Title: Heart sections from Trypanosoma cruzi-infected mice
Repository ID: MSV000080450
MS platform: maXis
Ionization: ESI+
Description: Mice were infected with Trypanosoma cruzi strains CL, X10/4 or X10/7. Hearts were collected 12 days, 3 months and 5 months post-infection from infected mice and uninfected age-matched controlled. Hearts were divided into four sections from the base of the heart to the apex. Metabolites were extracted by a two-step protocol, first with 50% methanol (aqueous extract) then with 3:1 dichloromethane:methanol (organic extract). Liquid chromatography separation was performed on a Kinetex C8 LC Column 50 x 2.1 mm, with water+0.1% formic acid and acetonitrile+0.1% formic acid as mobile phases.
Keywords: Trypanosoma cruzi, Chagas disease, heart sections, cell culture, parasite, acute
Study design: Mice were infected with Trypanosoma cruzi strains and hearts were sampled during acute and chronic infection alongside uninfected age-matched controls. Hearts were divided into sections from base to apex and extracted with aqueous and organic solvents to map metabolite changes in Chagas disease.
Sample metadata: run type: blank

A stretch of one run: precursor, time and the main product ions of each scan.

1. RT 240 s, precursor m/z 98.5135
[97.0112,88] | [96.9775,7] | [96.0124,81] | [94.0850,12] | [92.9502,13] | [90.9510,53] | [88.0090,15] | [87.9808,14]
[87.0051,100] | [86.0028,4] | [84.0010,10] | [82.9990,13] | [74.9389,14]

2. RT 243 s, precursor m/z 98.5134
[97.0120,77] | [96.0104,100] | [95.0032,4] | [93.0112,23] | [92.9487,16] | [90.9492,74] | [89.9502,5] | [88.9517,14]
[88.0053,25] | [87.0045,78] | [83.0878,8] | [80.9407,13] | [79.0008,38] | [77.9994,15] | [74.9382,22]

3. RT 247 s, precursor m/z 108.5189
[106.0182,13] | [105.0158,13] | [104.0173,6] | [99.9487,9] | [98.9509,17] | [97.0539,8] | [96.0103,83] | [93.0588,14]
[93.0078,5] | [92.9512,3] | [90.9478,12] | [90.9363,9] | [90.0941,6] | [89.9521,3] | [89.0038,5] | [88.9513,3]
[88.0052,4] | [87.0050,100] | [85.9785,6] | [84.0069,6] | [80.9364,5]

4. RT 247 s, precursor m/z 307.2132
[307.2168,14] | [239.1133,4] | [223.1210,6] | [194.0287,3] | [189.0185,2] | [173.0133,10] | [172.0146,9] | [171.0744,2]
[171.0162,100] | [163.0545,2] | [161.1009,4] | [158.0024,3] | [157.0019,11] | [156.0169,7] | [155.0201,52] | [154.0063,2]
[153.0040,26] | [139.0281,2] | [138.9913,2] | [138.0104,4] | [137.0106,22] | [135.0444,3] | [122.9941,6] | [121.0153,20]
[118.9994,6] | [93.0709,3] | [93.0379,7] | [91.0591,4]

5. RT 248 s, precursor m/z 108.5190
[105.0152,24] | [99.9475,19] | [98.9492,3] | [97.9540,4] | [97.0101,7] | [96.0107,63] | [95.0090,2] | [92.9500,5]
[92.0588,6] | [89.9521,4] | [88.9552,5] | [88.0056,5] | [87.0054,100] | [86.0103,18] | [84.0047,8] | [81.0711,5]
[80.9335,6] | [80.0613,5]

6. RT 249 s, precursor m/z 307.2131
[307.2111,4] | [239.1166,5] | [223.1221,8] | [189.0237,2] | [172.9974,5] | [172.0139,11] | [171.0150,100] | [156.9998,10]
[156.0205,2] | [155.0201,34] | [154.9854,2] | [153.0038,13] | [149.0244,2] | [139.0272,5] | [137.0100,25] | [135.0493,3]
[123.0090,4] | [121.0141,4] | [118.9989,3] | [95.0862,2] | [93.0386,3] | [91.0568,3] | [77.0439,5] | [75.0257,4]

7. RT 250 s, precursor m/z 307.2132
[307.2150,8] | [305.2667,3] | [239.1534,3] | [239.1129,7] | [223.1190,10] | [189.0247,3] | [183.1249,4] | [174.9877,3]
[173.0123,11] | [172.0105,8] | [171.0161,100] | [157.9996,3] | [157.0011,31] | [156.0225,10] | [155.0204,43] | [154.9740,3]
[154.0098,5] | [153.0034,15] | [139.0247,14] | [138.0166,4] | [137.0104,27] | [135.0450,4] | [121.0138,17] | [107.0876,3]
[94.0394,4] | [93.0375,9] | [91.0558,4] | [79.0547,3]

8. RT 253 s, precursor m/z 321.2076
[319.2952,5] | [309.0658,3] | [307.1926,3] | [234.0117,2] | [171.0122,3] | [164.0444,7] | [164.0187,3] | [163.0398,100]
[150.0267,8] | [149.0256,100] | [138.0346,3] | [137.1324,4] | [137.0480,3] | [135.0455,20] | [134.1039,3] | [133.0282,6]
[131.0912,3] | [121.0297,17] | [109.1039,3] | [106.0682,3] | [105.0452,7] | [96.9395,2] | [95.0497,5] | [93.0703,3]
[82.0752,2] | [81.0706,10] | [80.0507,3] | [79.0549,3]

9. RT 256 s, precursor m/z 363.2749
[363.2746,11] | [361.3744,4] | [348.3253,4] | [251.1492,9] | [250.0893,7] | [232.0775,20] | [205.0743,6] | [204.0798,10]
[203.0760,5] | [189.0286,4] | [178.0768,6] | [177.0709,7] | [176.0642,6] | [173.0170,4] | [172.0153,11] | [171.0151,100]
[157.0030,9] | [156.0226,4] | [155.0197,22] | [153.0059,16] | [139.0287,4] | [137.0086,8] | [131.0034,4] | [107.0850,4]
[105.0466,5] | [93.0378,4] | [91.0561,5] | [83.0865,5]

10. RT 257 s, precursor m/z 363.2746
[363.2758,8] | [361.3660,5] | [251.1481,8] | [250.0876,6] | [232.0772,5] | [205.0855,7] | [204.0844,7] | [203.0774,6]
[177.0693,4] | [176.0616,8] | [173.0142,9] | [172.9951,6] | [172.0144,8] | [171.0149,100] | [156.9993,15] | [156.0200,6]
[155.0194,23] | [153.0059,20] | [149.0262,6] | [138.9870,4] | [137.0090,18] | [121.0163,11] | [95.0876,6] | [95.0500,4]
[93.0371,5] | [91.0544,5] | [89.0620,4] | [81.0721,7]

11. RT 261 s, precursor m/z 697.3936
[697.3928,89] | [625.3362,39] | [609.3423,40] | [608.3354,69] | [593.3141,42] | [581.3067,68] | [446.2249,100] | [439.3465,52]
[432.2137,50] | [417.1917,46] | [373.2002,65] | [316.1656,47] | [293.2172,39] | [217.1236,49] | [214.1346,47] | [184.0744,65]
[161.0615,38] | [153.0564,54] | [133.0864,46] | [125.0983,35] | [109.1015,99] | [97.1030,43] | [95.0871,77] | [93.0715,65]
[91.0567,71] | [89.0616,42] | [83.0855,46] | [81.0714,80]

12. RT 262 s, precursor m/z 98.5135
[97.0109,30] | [96.0109,31] | [90.9471,23] | [89.9532,14] | [87.0690,9] | [87.0070,100]
